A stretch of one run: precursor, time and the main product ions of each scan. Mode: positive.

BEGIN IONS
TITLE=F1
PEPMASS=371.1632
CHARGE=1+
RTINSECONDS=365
371.1630 100
123.1170 12
123.0809 10
95.0859 9
109.1016 8
113.0599 6
169.0856 6
209.0762 5
200.9539 5
150.9406 5
283.2618 5
223.1752 4
59.9638 4
65.0277 3
END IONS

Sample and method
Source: Homo sapiens
Instrument: Q Exactive
Sample: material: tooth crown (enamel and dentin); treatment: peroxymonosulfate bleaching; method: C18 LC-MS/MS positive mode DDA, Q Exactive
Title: phase 3 300 human teeth samples
Repository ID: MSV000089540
